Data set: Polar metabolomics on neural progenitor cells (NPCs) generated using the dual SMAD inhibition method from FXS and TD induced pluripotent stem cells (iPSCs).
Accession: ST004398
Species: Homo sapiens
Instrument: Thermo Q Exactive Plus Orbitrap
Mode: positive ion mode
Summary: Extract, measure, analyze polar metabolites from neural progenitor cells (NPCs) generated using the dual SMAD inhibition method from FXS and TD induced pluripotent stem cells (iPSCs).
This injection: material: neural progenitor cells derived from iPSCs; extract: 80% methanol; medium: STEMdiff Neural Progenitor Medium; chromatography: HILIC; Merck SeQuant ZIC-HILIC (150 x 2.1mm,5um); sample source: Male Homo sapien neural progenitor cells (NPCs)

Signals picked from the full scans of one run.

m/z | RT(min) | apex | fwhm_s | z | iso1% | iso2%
224.059 | 6.92 | 1.8e5 | 14 | - | - | -
215.154 | 6.92 | 1.6e5 | 26 | - | - | -
124.041 | 6.92 | 1.4e5 | 33 | - | - | -
94.066 | 6.92 | 8.7e4 | 33 | - | - | -
223.173 | 6.92 | 5.0e4 | 31 | - | - | -
153.066 | 6.92 | 4.9e4 | 11 | - | - | -
171.138 | 6.92 | 4.8e4 | 14 | - | - | -
146.110 | 6.95 | 3.4e5 | 19 | - | - | -
407.269 | 6.95 | 2.7e5 | 37 | 1 | 38 | -
277.082 | 6.95 | 1.6e5 | 13 | - | - | -
84.056 | 6.95 | 1.2e5 | 125 | - | - | -
259.190 | 6.95 | 9.8e4 | 58 | - | - | -
112.112 | 6.95 | 9.3e4 | 44 | - | - | -
82.014 | 6.95 | 8.9e4 | 27 | - | - | -
142.123 | 6.95 | 8.7e4 | 61 | - | - | -
143.118 | 6.95 | 6.6e4 | 34 | - | - | -
106.087 | 6.95 | 6.3e4 | 19 | - | - | -
377.229 | 6.95 | 5.8e4 | 39 | - | - | -
150.027 | 6.95 | 5.5e4 | 7 | - | - | -
118.123 | 6.97 | 5.3e5 | 17 | - | - | -
255.101 | 6.97 | 2.9e5 | 11 | - | - | -
233.063 | 6.97 | 2.3e5 | 16 | - | - | -
172.112 | 6.97 | 1.4e5 | 17 | - | - | -
343.234 | 6.97 | 1.0e5 | 16 | - | - | -
218.113 | 6.97 | 9.9e4 | 23 | - | - | -
391.284 | 6.97 | 9.9e4 | 64 | - | - | -
134.081 | 6.97 | 8.2e4 | 23 | - | - | -
176.143 | 6.97 | 6.9e4 | 16 | - | - | -
186.944 | 6.97 | 6.9e4 | 20 | - | - | -
174.998 | 6.97 | 6.8e4 | 16 | - | - | -
169.097 | 6.97 | 6.2e4 | 36 | - | - | -
230.113 | 6.97 | 5.5e4 | 10 | - | - | -
187.108 | 6.97 | 4.8e4 | 13 | - | - | -
708.511 | 6.97 | 4.7e4 | 13 | - | - | -
175.131 | 6.97 | 4.1e4 | 13 | - | - | -
146.108 | 7.00 | 1.8e5 | 7 | - | - | -
97.992 | 7.00 | 1.6e5 | 34 | - | - | -
175.098 | 7.00 | 1.1e5 | 63 | - | - | -
300.158 | 7.00 | 9.0e4 | 10 | - | - | -
560.470 | 7.00 | 7.6e4 | 34 | - | - | -
169.122 | 7.00 | 5.8e4 | 23 | - | - | -
191.092 | 7.00 | 5.6e4 | 44 | - | - | -
212.033 | 7.00 | 4.2e4 | 10 | - | - | -
146.122 | 7.02 | 5.5e5 | 17 | - | - | -
162.118 | 7.02 | 3.7e5 | 13 | 1 | 15 | 109
144.928 | 7.02 | 2.1e5 | 24 | - | - | -
147.168 | 7.02 | 8.5e4 | 40 | - | - | -
156.138 | 7.02 | 8.5e4 | 58 | - | - | -
83.086 | 7.02 | 8.1e4 | 39 | - | - | -
134.071 | 7.02 | 7.0e4 | 49 | - | - | -
119.090 | 7.02 | 5.9e4 | 14 | - | - | -
85.040 | 7.02 | 5.6e4 | 13 | - | - | -
350.101 | 7.04 | 2.4e5 | 10 | - | - | -
144.138 | 7.04 | 1.5e5 | 71 | - | - | -
146.175 | 7.04 | 1.5e5 | 7 | - | - | -
145.263 | 7.04 | 1.2e5 | 13 | - | - | -
164.082 | 7.04 | 9.6e4 | 57 | - | - | -
372.083 | 7.04 | 9.1e4 | 6 | - | - | -
170.118 | 7.04 | 9.0e4 | 26 | - | - | -
157.170 | 7.04 | 8.1e4 | 46 | - | - | -
137.071 | 7.04 | 7.2e4 | 56 | - | - | -
141.102 | 7.04 | 6.8e4 | 44 | - | - | -
186.160 | 7.04 | 6.5e4 | 53 | - | - | -
330.073 | 7.04 | 6.1e4 | 31 | - | - | -
124.052 | 7.04 | 5.3e4 | 21 | - | - | -
168.123 | 7.04 | 5.2e4 | 17 | - | - | -
132.077 | 7.04 | 3.9e4 | 9 | - | - | -
165.051 | 7.07 | 1.8e5 | 19 | - | - | -
141.066 | 7.07 | 1.1e5 | 60 | - | - | -
192.086 | 7.07 | 9.3e4 | 11 | - | - | -
448.290 | 7.07 | 8.8e4 | 37 | - | - | -
205.086 | 7.07 | 8.4e4 | 29 | - | - | -
336.067 | 7.07 | 7.1e4 | 10 | - | - | -
78.956 | 7.07 | 5.8e4 | 20 | - | - | -
322.910 | 7.07 | 5.8e4 | 19 | - | - | -
154.990 | 7.07 | 5.3e4 | 13 | - | - | -
167.081 | 7.07 | 5.1e4 | 24 | - | - | -
140.959 | 7.07 | 4.9e4 | 11 | - | - | -
147.115 | 7.09 | 5.1e5 | 13 | - | - | -
371.113 | 7.09 | 3.0e5 | 10 | 1 | 18 | -
344.133 | 7.09 | 1.3e5 | 10 | - | - | -
244.079 | 7.09 | 1.2e5 | 16 | - | - | -
380.241 | 7.09 | 1.1e5 | 66 | - | - | -
167.093 | 7.09 | 9.1e4 | 21 | - | - | -
220.925 | 7.09 | 9.0e4 | 27 | - | - | -
128.082 | 7.09 | 8.3e4 | 43 | - | - | -
186.221 | 7.09 | 7.9e4 | 33 | - | - | -
161.114 | 7.09 | 7.1e4 | 9 | - | - | -
160.133 | 7.09 | 6.6e4 | 7 | - | - | -
96.056 | 7.09 | 6.1e4 | 29 | - | - | -
103.039 | 7.09 | 5.8e4 | 10 | - | - | -
488.394 | 7.09 | 5.2e4 | 20 | - | - | -
165.068 | 7.11 | 9.5e4 | 34 | - | - | -
416.373 | 7.11 | 9.4e4 | 33 | - | - | -
89.035 | 7.11 | 8.3e4 | 13 | - | - | -
177.051 | 7.11 | 7.5e4 | 16 | - | - | -
89.060 | 7.11 | 7.2e4 | 56 | - | - | -
177.001 | 7.11 | 6.8e4 | 9 | - | - | -
126.103 | 7.11 | 6.3e4 | 31 | - | - | -
278.211 | 7.11 | 6.2e4 | 6 | - | - | -
